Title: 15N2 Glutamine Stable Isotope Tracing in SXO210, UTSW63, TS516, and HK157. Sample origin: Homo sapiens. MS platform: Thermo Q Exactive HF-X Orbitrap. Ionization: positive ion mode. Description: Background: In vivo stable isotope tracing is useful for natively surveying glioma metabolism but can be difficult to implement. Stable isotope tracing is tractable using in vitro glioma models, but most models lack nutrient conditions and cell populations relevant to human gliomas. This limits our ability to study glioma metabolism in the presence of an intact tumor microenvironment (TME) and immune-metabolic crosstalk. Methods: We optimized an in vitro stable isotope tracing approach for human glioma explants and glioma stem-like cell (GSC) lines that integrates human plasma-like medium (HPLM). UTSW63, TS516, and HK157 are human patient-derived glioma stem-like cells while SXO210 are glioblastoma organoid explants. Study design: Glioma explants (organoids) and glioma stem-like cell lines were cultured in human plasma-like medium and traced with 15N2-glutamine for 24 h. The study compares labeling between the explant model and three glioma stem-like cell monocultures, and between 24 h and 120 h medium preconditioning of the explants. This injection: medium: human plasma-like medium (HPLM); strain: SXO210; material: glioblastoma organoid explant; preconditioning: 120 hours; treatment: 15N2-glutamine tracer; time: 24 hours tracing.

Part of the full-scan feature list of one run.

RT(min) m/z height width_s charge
12.99 212.120 5.7e4 32 -
12.99 309.093 5.4e4 13 -
12.99 139.988 5.2e4 7 -
12.99 339.970 4.7e4 10 -
12.99 182.031 4.5e4 23 -
13.01 212.101 2.6e5 30 -
13.01 258.060 1.6e5 11 -
13.01 383.217 1.5e5 33 -
13.01 464.004 1.4e5 14 -
13.01 328.160 1.3e5 57 -
13.01 359.028 1.2e5 23 -
13.01 128.070 9.8e4 35 -
13.01 236.072 8.1e4 11 -
13.01 212.071 7.1e4 18 -
13.01 213.094 5.9e4 14 -
13.01 222.039 4.6e4 9 -
13.01 300.471 4.5e4 14 -
13.01 315.067 3.9e4 13 -
13.01 121.101 3.8e4 7 -
13.03 175.124 2.0e5 15 -
13.03 361.035 1.8e5 11 -
13.03 212.038 1.4e5 32 -
13.03 157.133 3.8e4 28 -
13.05 317.934 7.0e4 9 -
13.05 190.071 6.8e4 50 -
13.05 118.065 6.6e4 36 -
13.05 263.027 3.8e4 13 -
13.06 226.144 3.9e4 32 -
13.08 195.122 9.8e4 9 -
13.10 109.101 1.2e5 37 -
13.10 206.066 6.3e4 23 -
13.10 281.051 5.7e4 12 -
13.10 387.149 5.0e4 29 -
13.10 213.094 4.5e4 10 -
13.12 246.997 6.4e4 6 -
13.12 164.930 6.2e4 6 -
13.12 433.330 6.0e4 24 -
13.12 252.049 5.8e4 44 -
13.12 355.011 5.7e4 58 -
13.12 206.992 5.6e4 43 -
13.12 116.107 5.5e4 23 -
13.12 74.061 5.4e4 30 -
13.12 91.095 5.3e4 8 -
13.12 101.060 5.2e4 7 -
13.12 420.318 5.0e4 30 -
13.12 175.109 3.9e4 8 -
13.14 128.082 9.7e4 14 -
13.14 338.883 6.2e4 39 -
13.14 318.299 5.4e4 8 -
13.14 347.334 4.1e4 55 -
13.14 484.827 3.9e4 9 -
13.16 106.086 1.4e6 71 -
13.16 74.096 1.3e6 50 -
13.16 144.982 1.2e6 25 -
13.16 111.055 2.4e5 111 -
13.16 212.153 1.2e5 9 -
13.16 236.149 6.1e4 6 -
13.16 130.159 5.9e4 32 -
13.16 159.076 5.4e4 12 -
13.16 432.280 4.3e4 8 -
13.16 634.450 4.2e4 14 -
13.18 171.113 1.4e6 23 1
13.18 209.041 3.4e5 174 -
13.18 139.050 9.4e4 8 -
13.18 244.933 4.7e4 7 -
13.18 186.149 3.8e4 8 -
13.20 400.886 4.0e4 32 -
13.22 213.094 6.4e4 12 -
13.22 248.170 4.6e4 16 -
13.22 115.087 4.5e4 18 -
13.22 73.028 4.0e4 9 -
13.22 300.201 3.8e4 17 -
13.24 113.107 5.7e4 31 -
13.24 142.086 4.0e4 6 -
13.26 120.102 2.7e5 164 -
13.26 159.113 8.2e4 6 -
13.26 248.953 7.6e4 67 -
13.26 117.066 5.2e4 114 -
13.26 165.113 4.9e4 36 -
13.26 143.081 4.9e4 14 -
13.28 175.090 5.3e4 24 -
13.29 120.066 9.9e4 10 -
13.29 465.146 8.5e4 12 -
13.29 180.904 4.9e4 29 -
13.29 297.099 4.0e4 20 -
13.31 127.050 5.4e4 18 -
13.33 94.065 5.5e4 37 -
13.33 156.991 4.5e4 8 -
13.35 156.077 1.5e6 46 -
13.37 144.982 1.2e6 20 -
13.37 228.089 5.7e4 12 -
13.37 116.107 4.6e4 16 -
13.37 314.146 3.8e4 7 -
13.39 171.149 1.2e6 50 -
13.39 212.120 3.8e4 12 -
13.41 158.012 4.6e4 32 -
13.41 433.330 3.8e4 28 -
13.43 118.111 5.6e4 15 -
13.45 74.096 1.2e6 14 -
13.45 208.118 5.3e4 44 -
13.45 142.086 5.0e4 7 -
13.45 215.094 4.8e4 16 -
13.45 370.981 4.8e4 50 -
13.45 356.069 4.7e4 32 -
13.45 192.014 4.7e4 13 -
13.45 212.070 3.9e4 16 -
13.45 184.920 3.8e4 20 -
13.47 97.040 1.4e5 92 -
13.47 334.960 6.6e4 12 -
13.47 129.102 4.8e4 16 -
13.47 283.175 4.2e4 14 -
13.49 446.119 5.5e5 253 -
13.49 212.164 8.9e4 13 -
13.49 372.071 8.2e4 9 -
13.49 432.887 5.1e4 32 -
13.49 194.997 5.1e4 29 -
13.49 220.925 4.7e4 15 -
13.49 484.827 4.7e4 10 -
13.49 158.922 4.6e4 24 -
13.49 143.081 4.0e4 13 -
13.51 385.152 2.7e5 142 -
13.51 213.123 5.7e4 30 -
13.51 370.122 5.5e4 15 -
13.51 454.814 5.3e4 10 -
13.51 191.164 4.9e4 10 -
13.51 371.118 4.1e4 10 -
13.53 374.902 2.0e5 50 -
13.53 122.086 6.0e4 5 -
13.53 159.076 4.4e4 17 -
13.55 463.145 5.8e5 230 -
13.55 207.124 6.5e4 37 -
13.55 213.094 5.6e4 13 -
13.55 296.926 4.2e4 14 -
13.56 403.182 9.9e4 42 -
13.56 465.146 6.6e4 6 -
13.56 228.231 5.5e4 8 -
13.56 297.959 4.9e4 25 -
13.56 572.827 3.8e4 7 -
13.58 372.100 1.4e5 99 -
13.58 404.175 1.2e5 35 -
13.58 228.090 7.6e4 10 -
13.58 388.126 6.6e4 21 -
13.58 155.081 5.6e4 10 -
13.58 496.868 5.6e4 29 -
13.58 432.085 5.5e4 12 -
13.58 217.082 5.4e4 102 -
13.58 389.230 5.0e4 6 -
13.58 223.081 4.8e4 15 -
13.58 186.149 4.7e4 24 -
13.58 178.035 3.9e4 25 -
13.58 434.867 3.9e4 20 -
13.60 220.967 5.7e4 14 -
13.60 384.221 4.7e4 28 -
13.60 130.097 3.9e4 30 -
13.62 110.060 5.4e4 81 -
13.62 138.066 4.8e4 12 -
13.64 144.982 1.1e6 13 1
13.64 212.089 1.4e5 8 -
13.64 142.097 6.0e4 37 -
13.64 178.986 5.4e4 30 -
13.64 115.086 5.2e4 51 -
13.64 300.201 5.1e4 32 -
13.66 212.100 3.1e5 15 -
13.68 74.096 1.1e6 13 -
13.68 131.118 4.5e4 14 -
13.68 263.204 4.5e4 10 -
13.68 172.097 3.9e4 15 -
13.70 149.023 1.2e6 42 -
13.70 124.087 4.4e5 60 -
13.70 212.099 3.3e5 31 -
13.70 250.177 9.4e4 16 -
13.70 180.086 8.7e4 7 -
13.70 130.159 6.5e4 18 -
13.70 213.093 5.9e4 6 -
13.70 76.076 5.1e4 14 -
13.70 212.083 5.0e4 17 -
13.70 142.086 4.8e4 13 -
13.72 122.056 1.4e5 6 -
13.72 190.050 8.4e4 12 -
13.72 335.944 7.7e4 30 -
13.72 297.100 6.3e4 16 -
13.72 230.174 6.3e4 13 -
13.72 226.143 4.1e4 7 -
13.72 459.350 4.1e4 21 -
13.74 263.087 4.2e4 29 -
13.76 101.071 1.1e5 8 -
13.76 122.092 7.9e4 21 -
13.76 200.128 7.2e4 6 -
13.76 212.120 6.1e4 20 -
13.76 165.066 4.9e4 15 -
13.76 249.123 4.8e4 21 -
13.76 214.101 4.8e4 8 -
13.76 318.299 4.4e4 46 -
13.78 122.079 1.6e5 8 -
13.78 280.983 1.1e5 10 -
13.78 184.073 6.5e4 22 -
13.78 274.959 5.2e4 12 -
13.78 572.826 4.8e4 23 -
13.78 98.071 3.9e4 18 -
13.80 257.932 4.7e5 13 -
13.80 213.094 7.2e4 21 -
13.80 105.074 6.6e4 63 -
13.80 122.070 6.3e4 27 -
13.80 266.172 5.9e4 72 -
13.80 188.092 5.6e4 37 -
13.80 212.070 5.2e4 13 -
13.81 114.066 1.1e6 5 -
13.81 104.107 2.6e5 6 -
13.81 162.112 2.4e5 5 -
13.81 129.066 2.3e5 6 -
13.81 122.079 2.0e5 22 -
13.81 168.069 1.4e5 7 -
13.81 262.887 1.0e5 10 -
13.81 137.046 7.8e4 16 -
13.81 143.081 6.3e4 23 -
13.81 212.112 6.2e4 34 -
13.81 155.081 5.4e4 44 -
13.81 144.065 5.1e4 14 -
13.81 101.060 4.9e4 31 -
13.81 74.071 4.7e4 12 -
13.83 322.909 6.7e4 51 -
13.85 389.229 4.8e4 7 -
13.85 241.091 4.1e4 34 -
13.87 72.081 1.1e5 17 -
13.87 238.128 5.8e4 13 -
13.87 160.096 5.6e4 30 -
13.87 157.097 4.9e4 10 -
13.89 74.060 2.2e5 8 -
13.89 122.056 1.4e5 13 -
13.89 113.107 6.2e4 21 -
13.89 129.102 6.0e4 18 -
13.89 344.227 5.0e4 45 -
13.89 276.961 5.0e4 30 -
13.89 151.096 4.5e4 24 -
13.89 263.204 3.8e4 7 -
13.91 193.133 8.1e4 57 -
13.91 189.016 7.1e4 23 -
13.91 518.316 4.8e4 10 -
13.91 107.090 3.9e4 16 -
13.93 195.122 8.1e4 13 -
13.93 126.055 7.0e4 58 -
13.93 250.038 6.6e4 28 -
13.93 370.981 5.8e4 28 -
13.93 236.149 5.7e4 52 -
13.93 432.279 5.0e4 29 -
13.95 297.082 1.2e5 74 -
13.95 346.981 9.4e4 61 -
13.95 228.232 5.5e4 24 -
13.97 227.060 3.2e5 62 -
13.97 197.017 9.2e4 29 -
13.97 461.899 5.6e4 15 -
13.97 139.111 5.2e4 32 -
13.97 338.883 4.7e4 28 -
13.97 290.232 3.9e4 27 -
13.97 404.948 3.8e4 13 -
13.99 74.096 1.1e6 9 -
13.99 122.080 5.8e5 9 -
13.99 239.094 3.3e5 141 -
13.99 391.910 8.6e4 13 -
13.99 314.917 8.3e4 108 -
13.99 634.451 4.6e4 29 -
14.01 144.982 1.4e6 34 1
14.01 171.113 1.3e6 40 -
14.01 171.149 1.2e6 13 -
14.01 149.023 1.1e6 14 -
14.01 172.133 1.3e5 32 -
14.01 546.398 1.1e5 40 -
14.01 400.243 6.8e4 39 -
14.01 242.175 6.6e4 13 -
14.01 241.154 6.4e4 20 -
14.01 263.027 5.5e4 27 -
14.01 252.144 5.3e4 40 -
14.01 211.169 5.2e4 18 -
14.01 434.866 4.9e4 18 -
14.01 101.060 4.8e4 14 -
14.01 420.318 4.8e4 24 -
14.01 297.959 4.8e4 10 -
14.01 418.892 3.8e4 77 -
14.03 106.086 1.4e6 30 -
14.03 222.055 7.0e4 18 -
14.03 121.065 6.1e4 57 -
14.03 178.035 5.7e4 23 -
14.03 131.118 5.2e4 31 -
14.05 95.062 5.7e4 12 -
14.07 264.011 1.7e5 83 -
14.07 122.107 1.4e5 12 -
14.07 239.138 5.6e4 29 -
14.07 251.054 5.2e4 50 -
14.07 116.107 5.0e4 22 -
14.07 85.051 4.9e4 20 -
14.07 503.376 4.6e4 34 -
14.08 152.047 2.1e5 108 -
14.08 210.133 1.1e5 21 -
14.08 257.149 9.7e4 23 -
14.08 150.116 6.9e4 18 -
14.08 198.185 5.8e4 40 -
14.08 347.334 5.7e4 7 -
14.08 294.206 5.4e4 15 -
14.10 195.123 7.1e4 28 -
14.10 212.105 7.1e4 10 -
14.10 233.967 4.2e4 13 -
14.12 298.943 2.1e5 94 -
14.12 100.039 5.6e4 34 -
14.12 371.118 5.5e4 27 -
14.12 157.097 5.1e4 9 -
14.12 208.990 5.1e4 18 -
14.12 165.066 4.3e4 15 -
14.14 351.937 1.5e5 95 -
14.14 122.056 1.4e5 28 -
14.14 465.142 1.1e5 43 -
14.14 387.149 5.6e4 53 -
14.14 252.048 4.8e4 14 -
14.14 208.117 4.7e4 28 -
14.14 150.109 4.5e4 15 -
14.16 212.101 3.0e5 38 -
14.16 132.102 3.0e5 111 -
14.16 122.090 5.4e4 29 -
14.16 161.050 5.2e4 14 -
14.16 236.073 5.0e4 31 -
14.18 212.089 2.0e5 8 -
14.18 199.180 1.4e5 24 -
14.18 212.038 1.4e5 49 -
14.18 339.970 5.5e4 38 -
14.18 191.164 4.9e4 27 -
14.18 315.067 3.9e4 8 -
14.18 95.043 3.8e4 42 -
14.20 171.149 1.2e6 24 -
14.20 464.142 4.2e5 245 -
14.20 452.879 1.6e5 44 -
14.20 274.994 7.4e4 45 -
14.20 140.003 6.9e4 13 -
14.20 112.076 6.0e4 43 -
14.20 212.154 5.5e4 7 -
14.20 384.220 4.9e4 13 -
14.20 352.936 4.3e4 12 -
14.22 136.087 8.5e4 14 -
14.22 94.065 5.9e4 29 -
14.22 438.840 5.8e4 45 -
14.24 187.037 1.3e5 21 -
14.24 403.182 9.5e4 16 -
14.24 454.814 5.4e4 44 -
14.24 118.111 5.1e4 13 -
14.26 340.950 6.4e4 22 -
14.26 144.025 5.5e4 12 -
14.26 156.102 4.6e4 10 -
14.28 390.876 1.3e5 88 -
14.28 448.115 1.1e5 7 -
14.28 378.900 7.9e4 43 -
14.28 356.069 4.7e4 27 -
14.28 432.279 4.7e4 16 -
14.28 241.091 4.3e4 16 -
14.28 404.948 4.0e4 16 -
14.30 275.978 2.2e5 82 -
14.30 96.044 1.2e5 35 -
14.30 158.173 8.7e4 7 -
14.30 256.983 8.2e4 16 -
14.30 220.967 5.9e4 35 -
14.30 393.947 5.5e4 12 -
14.30 355.011 5.5e4 30 -
14.30 190.107 5.3e4 24 -
14.30 386.156 5.0e4 15 -
14.30 179.063 4.9e4 7 -
14.32 299.977 1.2e5 64 -
14.32 193.002 9.9e4 17 -
14.32 311.944 8.9e4 32 -
14.32 367.911 8.8e4 23 -
14.32 206.992 5.2e4 29 -
14.33 143.081 5.0e4 10 -
14.33 297.960 3.9e4 20 -
14.35 113.107 6.1e4 13 -
14.35 265.007 5.6e4 36 -
14.35 466.140 5.0e4 22 -
14.35 74.071 4.8e4 10 -
14.35 262.977 4.6e4 25 -
14.35 634.450 3.8e4 13 -
14.37 118.123 1.4e6 13 -
14.37 156.077 1.0e6 23 -
14.37 194.117 2.7e5 52 -
14.37 212.151 1.1e5 15 -
14.37 212.108 6.5e4 9 -
14.37 189.073 6.4e4 36 -
14.37 188.092 5.3e4 14 -
14.37 226.143 5.1e4 15 -
14.37 420.318 5.0e4 22 -
14.37 300.201 4.7e4 8 -
14.37 225.060 4.7e4 30 -
14.37 347.334 3.8e4 10 -
14.39 144.982 1.4e6 13 -
14.39 171.113 1.4e6 27 1
14.39 166.107 3.1e5 336 -
14.39 262.201 2.5e5 153 1
14.39 212.101 2.5e5 13 -
14.39 131.081 1.6e5 133 -
14.39 244.190 1.5e5 13 -
14.39 167.034 1.4e5 13 -
14.39 185.050 1.2e5 13 -
14.39 221.016 9.1e4 18 -
14.39 365.206 8.5e4 27 -
14.39 204.995 7.5e4 12 -
14.39 159.076 5.1e4 13 -
